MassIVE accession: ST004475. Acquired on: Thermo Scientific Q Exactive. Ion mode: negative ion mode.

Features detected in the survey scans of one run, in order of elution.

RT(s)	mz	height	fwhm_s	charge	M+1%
857	118.051	5.5e4	4	-	-
857	89.051	3.8e4	4	-	-
857	141.030	3.1e4	7	-	-
858	98.974	2.9e4	8	-	-
861	97.000	3.7e4	23	-	-
862	121.072	2.9e4	32	-	-
868	154.940	4.4e4	33	-	-
868	115.004	3.2e4	23	-	-
870	140.963	1.5e5	32	-	-
871	140.963	1.1e5	11	-	-
873	179.038	2.3e5	17	-	-
875	156.998	1.4e5	65	-	-
875	141.071	1.3e5	15	-	-
877	95.011	2.7e4	28	-	-
878	115.004	2.7e4	7	-	-
881	83.001	3.4e4	13	-	-
881	96.939	3.2e4	13	-	-
882	83.050	3.1e4	6	-	-
886	97.000	3.5e4	14	-	-
887	280.957	3.9e4	137	-	-
890	154.940	4.3e4	25	-	-
892	141.071	1.4e5	7	-	-
892	155.064	4.0e4	8	-	-
897	155.063	4.2e4	27	-	-
897	340.924	3.1e4	122	-	-
902	83.001	3.4e4	15	-	-
902	96.939	3.2e4	15	-	-
906	141.071	1.3e5	10	-	-
908	83.049	3.0e4	13	-	-
909	140.964	1.4e5	7	-	-
909	97.001	2.9e4	15	-	-
909	165.041	3.0e4	38	-	-
911	121.073	2.8e4	11	-	-
913	217.108	2.9e4	145	-	-
916	140.963	1.5e5	6	-	-
916	158.082	4.5e4	3	-	-
918	141.071	1.5e5	7	-	-
918	83.050	3.0e4	4	-	-
921	95.010	3.1e4	25	-	-
921	105.955	3.8e4	22	-	-
923	141.070	1.7e5	23	-	-
923	156.998	1.2e5	2	-	-
924	224.803	5.3e4	14	-	-
925	116.035	2.6e5	4	-	-
925	140.963	2.2e5	6	-	-
925	130.051	1.4e5	4	-	-
925	92.975	1.4e5	10	-	-
925	132.868	1.2e5	14	-	-
925	92.034	8.5e4	2	-	-
925	127.997	7.9e4	9	-	-
925	134.865	7.6e4	14	-	-
925	116.973	6.9e4	5	-	-
925	90.028	6.7e4	8	-	-
925	83.001	6.0e4	12	-	-
925	134.866	5.3e4	14	-	-
925	127.015	4.6e4	7	-	-
925	136.863	3.4e4	4	-	-
925	153.017	3.2e4	10	-	-
925	217.108	3.0e4	11	-	-
925	293.176	2.8e5	4	-	-
925	128.035	2.2e5	12	-	-
925	124.052	1.6e5	4	-	-
925	269.212	1.6e5	4	-	-
925	126.056	1.5e5	10	-	-
925	171.066	1.3e5	5	-	-
925	213.150	1.3e5	4	-	-
925	158.082	1.2e5	2	-	-
925	144.067	1.0e5	4	-	-
925	297.243	9.5e4	6	-	-
925	173.082	9.4e4	6	-	-
925	271.228	8.7e4	4	-	-
925	224.165	8.6e4	4	-	-
925	221.155	7.7e4	5	-	-
925	118.051	7.2e4	4	-	-
925	172.098	7.1e4	2	-	-
925	173.118	6.9e4	4	-	-
925	352.213	6.1e4	3	-	-
925	86.025	5.8e4	4	-	-
925	167.071	5.7e4	12	-	-
925	201.150	4.2e4	5	-	-
925	213.113	3.9e4	5	-	-
925	257.139	3.4e4	4	-	-
925	102.020	3.3e4	8	-	-
925	299.259	3.3e4	4	-	-
925	215.165	3.0e4	4	-	-
925	305.023	3.0e4	5	-	-
925	186.113	2.8e4	4	-	-
925	154.087	2.8e4	6	-	-
925	170.082	2.8e4	5	-	-
926	74.024	2.3e5	16	1	11
926	135.045	1.2e5	565	-	-
926	189.077	3.7e4	29	-	-
926	307.140	3.3e4	13	-	-
926	205.072	5.7e4	22	-	-
927	255.197	6.5e4	4	-	-
927	142.051	5.1e4	17	-	-
927	83.001	4.3e4	9	-	-
927	165.997	3.5e4	4	-	-
927	299.006	3.4e4	12	-	-
927	128.072	3.1e4	7	-	-
927	241.181	3.0e4	6	-	-
927	152.072	2.9e4	9	-	-
928	136.863	3.1e4	7	-	-
928	115.004	5.2e4	24	-	-
929	196.994	6.3e4	52	-	-
929	154.941	3.5e4	9	-	-
929	120.988	3.2e4	9	-	-
929	154.947	2.6e5	121	-	-
929	141.071	1.5e5	10	-	-
929	121.073	3.0e4	21	-	-
929	155.947	2.8e4	81	-	-
930	505.988	3.5e4	18	-	-
931	140.963	1.6e5	18	-	-
931	314.946	3.3e4	18	-	-
932	184.098	1.6e5	13	-	-
932	215.838	1.2e5	15	-	-
932	217.836	5.8e4	12	-	-
933	235.954	3.4e5	10	-	-
933	120.035	3.0e5	2	-	-
933	224.166	9.1e4	2	-	-
933	260.976	8.2e4	302	-	-
933	241.108	4.9e4	10	-	-
933	155.064	3.6e4	13	-	-
933	175.025	3.5e4	63	-	-
933	278.000	3.4e4	10	-	-
933	321.155	3.2e4	6	-	-
933	95.050	2.8e4	24	-	-
933	313.931	2.7e4	11	-	-
933	97.000	1.6e5	5	-	-
934	98.972	9.7e4	5	-	-
934	179.056	6.8e4	12	-	-
934	205.035	6.4e4	7	-	-
934	298.931	5.9e4	17	-	-
934	213.015	5.7e4	355	-	-
934	177.040	5.6e4	23	-	-
934	189.040	3.8e4	57	-	-
934	219.051	3.2e4	16	-	-
934	134.895	2.6e5	5	-	-
934	99.926	1.9e5	7	-	-
934	117.929	1.4e5	7	-	-
934	143.916	1.1e5	7	-	-
934	163.025	8.3e4	11	-	-
934	336.887	7.1e4	9	-	-
934	114.934	6.5e4	5	-	-
934	194.030	6.3e4	12	-	-
934	254.959	4.9e4	7	-	-
934	161.914	4.1e4	6	-	-
934	118.927	3.0e4	8	-	-
934	135.895	2.8e4	4	-	-
935	216.928	3.1e5	10	-	-
935	272.883	3.1e5	4	-	-
935	274.872	1.9e5	4	-	-
935	158.939	1.8e5	25	-	-
935	159.965	1.7e5	19	-	-
935	197.895	1.5e5	4	-	-
935	314.905	1.3e5	6	-	-
935	198.918	8.2e4	8	-	-
935	136.892	8.2e4	7	-	-
935	273.883	6.0e4	4	-	-
935	173.009	5.8e4	27	-	-
935	412.882	5.2e4	5	-	-
935	158.925	4.7e4	7	-	-
935	80.963	4.6e4	15	-	-
935	174.937	4.2e4	10	-	-
935	118.999	3.7e4	8	-	-
935	275.872	3.0e4	4	-	-
935	276.895	3.0e4	27	-	-
936	292.923	9.4e4	5	-	-
936	178.884	7.8e4	4	-	-
936	314.880	7.8e4	6	-	-
936	236.903	7.6e4	9	-	-
936	434.864	3.6e4	7	-	-
936	334.880	3.4e4	5	-	-
936	198.893	3.4e4	5	-	-
936	159.939	3.4e4	10	-	-
936	112.937	3.0e4	4	-	-
936	98.956	3.0e4	104	-	-
936	165.078	1.7e5	2	-	-
936	129.077	1.5e5	4	-	-
936	98.974	1.4e5	10	-	-
936	102.056	1.3e5	23	-	-
936	99.047	1.3e5	3	-	-
936	352.213	1.2e5	2	-	-
936	164.072	9.3e4	3	-	-
936	124.040	8.8e4	3	-	-
936	299.202	8.7e4	7	-	-
936	346.260	8.2e4	3	-	-
936	88.040	7.6e4	21	-	-
936	232.993	6.6e4	3	-	-
936	215.051	6.3e4	4	-	-
936	111.057	5.6e4	3	-	-
936	301.217	5.5e4	40	-	-
936	139.051	5.4e4	5	-	-
936	122.061	4.9e4	14	-	-
936	140.977	4.7e4	8	-	-
936	157.108	4.6e4	4	-	-
936	137.083	4.2e4	3	-	-
936	121.041	4.2e4	8	-	-
936	158.072	4.2e4	5	-	-
936	303.145	4.0e4	2	-	-
